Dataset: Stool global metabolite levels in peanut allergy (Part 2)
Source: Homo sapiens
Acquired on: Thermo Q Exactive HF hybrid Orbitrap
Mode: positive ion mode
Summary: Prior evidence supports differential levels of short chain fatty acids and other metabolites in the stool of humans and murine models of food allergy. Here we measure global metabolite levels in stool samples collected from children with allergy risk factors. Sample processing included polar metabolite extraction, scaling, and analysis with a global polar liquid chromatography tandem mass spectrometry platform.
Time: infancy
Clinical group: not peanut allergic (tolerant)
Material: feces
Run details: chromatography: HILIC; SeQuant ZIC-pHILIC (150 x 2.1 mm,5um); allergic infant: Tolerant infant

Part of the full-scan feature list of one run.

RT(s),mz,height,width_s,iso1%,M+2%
725,73.0655,9.9e4,13,-,-
727,135.1019,4.2e5,43,-,-
727,216.0625,3.1e5,14,-,-
727,142.0867,2.6e5,7,-,-
727,238.0929,2.1e5,13,13,-
727,301.1520,2.0e5,7,-,-
727,79.0437,1.9e5,12,-,-
727,170.0454,1.7e5,12,-,-
727,146.9806,1.5e5,12,-,-
727,331.1226,1.2e5,10,-,-
727,128.0709,9.9e4,12,-,-
727,220.0825,9.7e4,11,-,-
728,256.1359,5.4e5,16,-,-
728,261.1180,2.1e5,20,-,-
728,214.0903,1.3e5,21,-,-
728,262.1385,1.2e5,13,-,-
728,166.0714,1.1e5,12,-,-
728,349.2140,1.0e5,9,-,-
728,180.0443,9.9e4,7,-,-
730,224.1121,4.1e5,29,14,-
730,146.0816,3.8e5,39,-,-
730,175.1084,3.8e5,22,-,-
730,291.1170,2.3e5,15,-,-
730,176.1442,2.3e5,14,-,-
730,281.1412,1.6e5,16,-,-
730,343.1215,1.3e5,18,-,-
730,357.0102,1.2e5,8,-,-
730,88.0764,1.2e5,12,-,-
730,172.0720,1.1e5,8,-,-
731,146.1180,2.9e5,46,-,-
731,160.0802,2.3e5,5,-,-
731,262.0390,1.8e5,20,-,-
731,261.1206,1.7e5,17,-,-
731,252.1064,1.6e5,14,-,-
731,262.1408,1.3e5,11,-,-
731,184.0738,1.1e5,20,-,-
731,261.1545,1.1e5,10,-,-
732,219.0967,3.3e5,21,19,-
732,149.1177,2.7e5,13,-,-
732,291.1199,2.4e5,18,12,-
732,276.1677,1.9e5,11,-,-
732,169.0975,1.8e5,14,-,-
732,176.0563,1.8e5,14,-,-
732,293.1800,1.6e5,11,-,-
732,252.1088,1.6e5,14,-,-
732,343.1253,1.3e5,13,-,-
732,130.0504,1.2e5,13,-,-
732,293.1831,1.0e5,15,-,-
734,178.0709,6.0e5,22,-,-
734,219.0982,4.4e5,18,14,-
734,262.0367,2.4e5,17,-,-
734,152.1286,2.1e5,25,-,-
734,212.1764,1.9e5,40,-,-
734,165.0883,1.6e5,8,-,-
734,366.1072,1.6e5,23,-,-
734,204.0978,1.0e5,6,-,-
735,70.0658,2.9e5,6,-,-
735,133.0971,1.2e5,11,-,-
735,86.0970,1.0e5,24,-,-
735,145.0975,9.9e4,14,-,-
735,215.1137,9.7e4,13,-,-
737,180.1592,2.2e5,17,-,-
737,180.0447,1.9e5,34,-,-
737,114.0553,1.9e5,15,-,-
737,276.1650,1.5e5,16,-,-
737,166.1442,1.2e5,22,-,-
737,347.1546,1.2e5,9,-,-
737,265.1228,1.2e5,12,-,-
737,159.0400,1.1e5,10,-,-
738,351.1970,5.5e5,11,15,-
738,373.1785,3.4e5,13,18,-
738,281.1205,2.2e5,12,-,-
738,133.0976,1.7e5,16,-,-
738,310.1507,1.6e5,16,-,-
738,245.1142,1.5e5,18,-,-
738,115.0870,1.2e5,17,-,-
738,130.0867,1.1e5,18,-,-
738,205.1186,9.9e4,20,-,-
738,249.1101,9.8e4,10,-,-
740,373.1826,2.7e5,13,23,-
740,199.0880,2.7e5,16,-,-
740,260.1423,2.6e5,16,-,-
740,281.1231,1.8e5,16,-,-
740,310.1478,1.7e5,15,-,-
740,265.1201,1.5e5,9,-,-
740,202.2285,1.1e5,11,-,-
741,351.2001,4.2e5,12,10,-
741,176.0618,4.1e5,10,-,-
741,213.0975,3.0e5,15,-,-
741,70.0659,3.0e5,9,-,-
741,275.1335,2.1e5,15,-,-
741,239.0349,1.5e5,15,-,-
741,214.0596,1.4e5,12,-,-
741,175.5490,1.1e5,13,-,-
741,176.6600,1.1e5,15,-,-
741,176.0191,9.8e4,9,-,-
743,399.1428,3.4e5,16,14,-
743,275.1361,2.3e5,15,-,-
743,248.1594,1.8e5,9,-,-
743,156.5930,1.8e5,11,-,-
743,303.1312,1.6e5,17,23,-
743,245.1119,1.6e5,16,-,-
743,165.0883,1.3e5,13,-,-
743,175.1086,1.0e5,6,-,-
743,150.0766,1.0e5,12,-,-
743,198.0080,9.7e4,12,-,-
745,272.1703,2.8e5,38,20,-
745,247.1276,1.9e5,12,-,-
746,102.1283,3.6e5,16,-,-
746,144.9826,3.2e5,19,-,-
746,170.1654,1.7e5,9,-,-
746,212.1749,1.7e5,38,-,-
746,233.1255,1.6e5,18,-,-
746,303.1281,1.5e5,20,25,-
746,160.0972,1.3e5,16,-,-
746,239.0328,1.2e5,19,-,-
746,302.1362,1.1e5,16,-,-
747,162.9981,3.4e5,14,-,-
747,272.1727,2.9e5,32,19,-
747,247.1300,2.6e5,12,-,-
747,234.0760,2.4e5,32,-,-
747,191.0665,2.3e5,7,-,-
747,399.1466,2.2e5,11,22,-
747,214.0915,1.8e5,19,-,-
747,279.2054,1.7e5,38,-,-
747,148.0973,1.4e5,15,-,-
747,247.1583,1.3e5,17,-,-
747,233.1232,1.2e5,12,-,-
747,284.1730,1.1e5,15,-,-
747,337.1619,1.1e5,18,-,-
747,161.0925,1.0e5,15,-,-
747,302.1329,1.0e5,17,-,-
748,285.1457,9.7e4,16,-,-
750,176.0680,1.1e5,13,-,-
751,81.0536,1.5e5,15,-,-
751,191.0667,1.4e5,6,-,-
752,284.1701,1.1e5,14,-,-
754,241.1171,1.1e5,14,-,-
755,148.0721,1.7e5,10,-,-
755,192.1383,1.2e5,22,16,-
755,232.1667,9.8e4,19,-,-
756,187.1445,2.7e5,20,10,-
756,134.1090,2.2e5,13,-,-
756,351.2106,1.5e5,14,-,-
756,165.0886,1.1e5,10,-,-
756,192.1391,9.9e4,22,-,-
756,241.1192,9.9e4,15,-,-
758,127.0687,4.6e5,10,-,-
758,434.2227,3.3e5,21,-,-
758,156.0636,1.5e5,14,-,-
758,279.2079,1.4e5,45,-,-
758,160.1337,1.3e5,17,-,-
758,268.1724,1.2e5,20,-,-
758,260.1342,1.1e5,13,-,-
758,170.0123,9.8e4,9,-,-
758,166.1442,9.8e4,13,-,-
758,270.0991,9.8e4,12,-,-
759,244.1664,3.3e5,42,14,-
759,260.1365,1.3e5,18,-,-
759,406.2207,1.2e5,21,-,-
760,244.1647,2.9e5,40,16,-
760,316.1569,2.1e5,16,15,-
760,230.1874,1.4e5,10,-,-
760,330.2004,1.2e5,14,-,-
760,351.2143,1.1e5,19,31,-
760,321.1307,1.1e5,17,-,-
760,345.1670,1.1e5,18,20,-
760,86.0970,1.0e5,13,-,-
760,216.1717,9.9e4,18,-,-
761,434.2265,3.1e5,20,21,-
761,406.2163,1.6e5,17,-,-
761,301.1491,1.2e5,37,-,-
761,135.0788,1.1e5,12,-,-
763,549.2498,3.0e5,14,-,-
763,309.1822,1.6e5,14,17,-
763,321.1275,1.3e5,17,-,-
764,134.0535,2.2e5,5,-,-
765,303.1761,2.0e5,18,11,-
765,309.1794,1.5e5,14,19,-
765,165.0884,1.0e5,57,-,-
767,303.1787,2.1e5,13,11,-
767,261.1544,1.1e5,16,-,-
768,549.2539,3.1e5,18,22,-
768,263.1614,1.3e5,26,-,-
769,213.0990,3.1e5,17,-,-
769,275.1703,2.4e5,13,12,-
769,344.1741,1.6e5,13,16,-
769,263.1591,1.4e5,22,-,-
771,74.0608,3.8e5,29,-,-
771,163.0798,3.5e5,24,9,-
771,144.0660,2.1e5,29,-,-
771,202.0692,1.8e5,20,-,-
771,505.1792,1.2e5,22,21,-
772,275.1722,3.4e5,12,8,-
773,146.9808,2.3e5,54,-,-
773,301.1522,1.3e5,38,-,-
773,205.1188,1.2e5,16,-,-
773,93.0747,1.1e5,15,-,-
775,528.1637,1.9e5,22,-,-
775,289.1152,1.8e5,16,-,-
